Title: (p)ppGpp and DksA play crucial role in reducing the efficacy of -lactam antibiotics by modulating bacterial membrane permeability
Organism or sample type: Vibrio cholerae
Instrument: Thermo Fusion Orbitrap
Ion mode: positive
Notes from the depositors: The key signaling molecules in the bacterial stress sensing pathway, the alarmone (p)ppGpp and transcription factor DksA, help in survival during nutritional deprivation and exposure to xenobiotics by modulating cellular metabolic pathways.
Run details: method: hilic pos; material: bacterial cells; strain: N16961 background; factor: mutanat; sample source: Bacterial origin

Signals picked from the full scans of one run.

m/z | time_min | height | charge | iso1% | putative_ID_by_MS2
393.2861 | 0.19 | 3.4e5 | 1 | 23 |
414.2154 | 0.19 | 1.2e5 | 1 | 21 |
434.3127 | 0.19 | 1.0e5 | - | - |
492.3241 | 0.87 | 1.6e6 | 1 | 31 |
545.3506 | 0.87 | 1.3e6 | 1 | 35 |
532.3551 | 0.87 | 5.7e5 | - | - |
525.2531 | 0.87 | 5.2e5 | 1 | 31 |
475.2974 | 0.87 | 5.2e5 | 1 | 30 | C28H44O4P+
603.4036 | 0.87 | 3.9e5 | 1 | 36 |
533.3504 | 0.87 | 3.2e5 | 1 | 33 |
417.1264 | 0.87 | 3.0e5 | - | - |
343.0743 | 0.87 | 2.0e5 | - | - |
591.4035 | 0.87 | 1.2e5 | - | - |
371.1057 | 0.87 | 9.2e4 | - | - |
663.4538 | 0.87 | 7.0e4 | 1 | 48 |
504.3240 | 0.90 | 4.4e6 | 1 | 31 |
460.2941 | 0.90 | 4.4e5 | 1 | 21 |
336.3110 | 0.90 | 4.2e5 | 1 | 18 |
416.2678 | 0.90 | 3.9e5 | 1 | 19 |
487.2974 | 0.90 | 2.8e5 | 1 | 31 |
403.1108 | 0.90 | 2.1e5 | 1 | 21 |
481.2234 | 0.90 | 1.5e5 | - | - |
488.3254 | 0.90 | 1.4e5 | - | - |
444.2992 | 0.90 | 1.2e5 | - | - |
437.1972 | 0.90 | 1.1e5 | - | - |
319.2844 | 0.90 | 1.1e5 | 1 | 17 |
364.3422 | 0.90 | 1.0e5 | - | - |
389.0949 | 0.90 | 8.1e4 | - | - |
672.3427 | 0.90 | 6.7e4 | - | - |
380.3372 | 0.93 | 2.2e5 | 1 | 23 |
424.3634 | 0.93 | 1.7e5 | 1 | 25 |
468.3897 | 0.93 | 1.5e5 | - | - |
548.3466 | 0.93 | 1.0e5 | 1 | 25 |
738.5280 | 0.96 | 9.0e6 | 1 | 41 | PG 32:1, C38H73O10P [M+NH4]+
764.5437 | 0.96 | 5.3e6 | 1 | 45 | PG 34:2, C40H75O10P [M+NH4]+
736.5127 | 0.96 | 4.8e6 | 1 | 43 | PG 32:2, C38H71O10P [M+NH4]+
549.4881 | 0.96 | 2.9e6 | 1 | 39 | C35H66O5 [M+H-H2O]+
547.4721 | 0.96 | 1.4e6 | 1 | 37 |
575.5035 | 0.96 | 1.4e6 | 1 | 39 |
721.5017 | 0.96 | 8.8e5 | 1 | 41 | C38H73O10P [M+H]+
759.4574 | 0.96 | 7.2e5 | 1 | 43 |
785.4727 | 0.96 | 5.2e5 | 1 | 41 |
719.4858 | 0.96 | 4.4e5 | 1 | 45 |
757.4415 | 0.96 | 4.0e5 | 1 | 43 |
747.5166 | 0.96 | 4.0e5 | 1 | 43 | C40H76O10P+
792.5748 | 0.96 | 2.3e5 | 1 | 48 | PG 36:2, C42H79O10P [M+NH4]+
779.5540 | 0.96 | 1.2e5 | - | - | C40H80N2O10P+
778.5596 | 0.96 | 9.5e4 | - | - |
577.5195 | 0.96 | 8.0e4 | 1 | 45 |
777.5388 | 0.96 | 7.8e4 | - | - |
805.5703 | 0.96 | 7.6e4 | - | - |
762.5277 | 0.96 | 6.4e4 | - | - |
710.4968 | 0.99 | 8.5e5 | 1 | 40 | PG 30:1, C36H69O10P [M+NH4]+
712.5127 | 0.99 | 8.1e5 | 1 | 41 |
523.4722 | 0.99 | 3.9e5 | 1 | 37 |
521.4565 | 0.99 | 3.6e5 | 1 | 34 |
708.4813 | 0.99 | 1.0e5 | - | - | PG 30:2, C36H67O10P [M+NH4]+
684.4813 | 0.99 | 9.5e4 | - | - | PG 28:0, C34H67O10P [M+NH4]+
731.4263 | 0.99 | 7.5e4 | 1 | 40 | C36H69KO10P+
866.5555 | 0.99 | 7.0e4 | 1 | 58 |
495.4408 | 0.99 | 6.6e4 | - | - |
733.4423 | 0.99 | 6.5e4 | - | - |
315.2531 | 1.02 | 7.6e5 | - | - | Dibutyl sebacate, C18H34O4 [M+H]+
578.3739 | 1.02 | 9.3e4 | - | - |
502.3162 | 1.05 | 4.2e5 | - | - | C29H44NO6+
523.2454 | 1.05 | 2.1e5 | - | - |
512.5037 | 1.05 | 1.4e5 | - | - |
583.3770 | 1.05 | 1.2e5 | 2 | 67 |
393.2862 | 1.08 | 1.8e8 | 1 | 22 |
376.2597 | 1.08 | 3.6e7 | 1 | 22 | C21H34N3O3+
768.5368 | 1.08 | 3.0e7 | 1 | 48 |
789.4659 | 1.08 | 3.7e6 | 1 | 46 |
751.5116 | 1.08 | 3.0e6 | 1 | 45 |
434.3123 | 1.08 | 2.3e6 | 1 | 25 | C23H40N5O3+
392.2549 | 1.08 | 5.0e5 | - | - |
409.2808 | 1.08 | 4.2e5 | - | - | C21H37N4O4+
391.2220 | 1.08 | 3.5e5 | - | - |
398.2414 | 1.08 | 3.0e5 | 1 | 19 |
773.4933 | 1.08 | 2.9e5 | - | - |
452.3946 | 1.08 | 2.8e5 | - | - |
427.2468 | 1.08 | 2.3e5 | - | - |
380.3368 | 1.08 | 1.9e5 | - | - |
408.3680 | 1.08 | 1.5e5 | - | - |
441.7882 | 1.08 | 1.5e5 | - | - |
407.3014 | 1.08 | 1.4e5 | - | - |
473.3246 | 1.08 | 1.0e5 | - | - |
517.3499 | 1.08 | 8.3e4 | - | - |
555.2356 | 1.08 | 6.9e4 | - | - |
432.2391 | 1.11 | 4.4e7 | - | - |
414.2157 | 1.11 | 6.4e6 | - | - |
846.4417 | 1.11 | 4.2e6 | 1 | 52 |
867.3733 | 1.11 | 3.0e6 | 1 | 50 |
416.2256 | 1.11 | 1.6e6 | - | - |
421.3170 | 1.11 | 9.4e5 | 1 | 20 |
393.2067 | 1.11 | 7.5e5 | - | - |
828.4179 | 1.11 | 6.8e5 | 1 | 50 |
393.3700 | 1.11 | 6.5e5 | - | - |
455.1745 | 1.11 | 5.0e5 | - | - |
496.4217 | 1.11 | 3.9e5 | - | - |
540.4466 | 1.11 | 3.8e5 | - | - |
